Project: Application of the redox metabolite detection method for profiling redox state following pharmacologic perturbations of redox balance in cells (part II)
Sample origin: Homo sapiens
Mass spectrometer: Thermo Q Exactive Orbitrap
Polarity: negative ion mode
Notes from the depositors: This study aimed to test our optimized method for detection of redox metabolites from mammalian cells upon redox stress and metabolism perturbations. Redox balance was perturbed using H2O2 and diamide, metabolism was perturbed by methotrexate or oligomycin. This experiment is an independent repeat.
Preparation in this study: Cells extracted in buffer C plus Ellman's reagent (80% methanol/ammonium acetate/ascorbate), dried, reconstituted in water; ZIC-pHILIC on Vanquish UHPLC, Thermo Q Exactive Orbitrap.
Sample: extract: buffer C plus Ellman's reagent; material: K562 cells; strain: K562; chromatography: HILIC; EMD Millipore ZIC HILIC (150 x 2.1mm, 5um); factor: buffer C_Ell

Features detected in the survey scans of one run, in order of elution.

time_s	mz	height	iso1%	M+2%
530	264.161	7.8e4	-	-
530	369.050	7.4e4	-	-
530	324.058	6.6e4	-	-
530	391.066	6.3e4	-	-
531	283.114	7.3e5	9	-
531	383.101	6.5e5	13	-
532	352.094	7.2e5	-	-
532	357.068	5.8e5	19	-
532	92.048	1.6e5	-	-
532	254.016	1.4e5	-	-
532	139.978	1.4e5	-	-
532	387.062	1.1e5	-	-
532	341.151	1.0e5	-	-
532	92.022	9.9e4	-	-
532	291.072	9.7e4	-	-
532	130.046	8.3e4	-	-
532	322.090	7.8e4	-	-
532	369.085	7.0e4	-	-
532	220.147	6.6e4	-	-
532	610.160	6.5e4	-	-
532	330.041	5.5e4	-	-
533	365.053	1.9e5	24	-
534	255.992	6.9e5	9	-
534	397.089	3.9e5	5	-
534	212.003	2.6e5	-	-
534	339.075	2.3e5	5	45
534	224.065	1.9e5	-	-
534	307.115	1.9e5	-	-
534	387.079	1.6e5	-	-
534	138.015	1.5e5	-	-
534	211.083	1.5e5	-	-
534	258.062	1.4e5	-	-
534	375.079	8.0e4	-	-
534	162.041	7.6e4	-	-
534	158.127	7.4e4	-	-
534	137.007	6.7e4	-	-
534	165.002	5.8e4	-	-
534	314.001	5.8e4	-	-
535	615.196	6.3e4	-	-
536	140.984	6.1e5	-	-
536	296.047	2.6e5	-	-
536	293.036	1.8e5	-	-
536	197.943	1.3e5	-	-
536	448.020	1.3e5	-	-
536	125.018	1.2e5	-	-
536	378.086	1.2e5	-	-
536	118.015	9.8e4	-	-
536	304.955	8.4e4	-	-
536	329.013	8.4e4	-	-
536	169.099	7.7e4	-	-
536	385.116	6.4e4	-	-
536	245.013	5.9e4	-	-
536	381.074	5.9e4	-	-
536	261.982	5.9e4	-	-
538	302.959	4.0e5	-	-
538	494.047	1.8e5	20	7
539	394.081	3.9e5	-	-
539	280.977	3.9e5	-	-
539	95.934	2.8e5	-	-
539	297.039	2.3e5	-	-
539	194.046	2.2e5	-	-
539	151.985	1.9e5	-	-
539	171.103	1.5e5	-	-
539	559.134	1.5e5	-	-
539	140.982	1.4e5	-	-
539	321.095	1.3e5	-	-
539	430.009	1.3e5	-	-
539	277.033	1.1e5	-	-
539	143.976	1.0e5	-	-
539	357.047	1.0e5	-	-
539	317.025	8.8e4	-	-
539	86.033	8.5e4	-	-
539	269.088	8.3e4	-	-
539	247.059	8.0e4	-	-
539	239.140	7.8e4	-	-
539	350.023	7.3e4	-	-
539	487.049	6.4e4	-	-
539	390.145	6.3e4	-	-
539	96.978	5.9e4	-	-
539	278.982	5.7e4	-	-
539	237.062	5.6e4	-	-
539	277.051	5.4e4	-	-
540	270.011	2.5e5	-	-
540	547.169	1.5e5	27	-
541	309.916	6.6e5	8	13
541	131.035	5.6e5	-	-
541	359.120	5.6e5	17	-
541	166.054	5.4e5	-	-
541	95.014	4.9e5	-	-
541	401.058	4.2e5	-	-
541	149.046	3.6e5	-	-
541	265.057	3.1e5	14	-
541	139.979	3.0e5	-	-
541	383.986	3.0e5	-	-
541	353.073	2.8e5	18	-
541	171.139	2.6e5	-	-
541	275.054	2.5e5	-	-
541	125.024	2.4e5	-	-
541	199.170	2.2e5	-	-
541	396.096	2.0e5	-	-
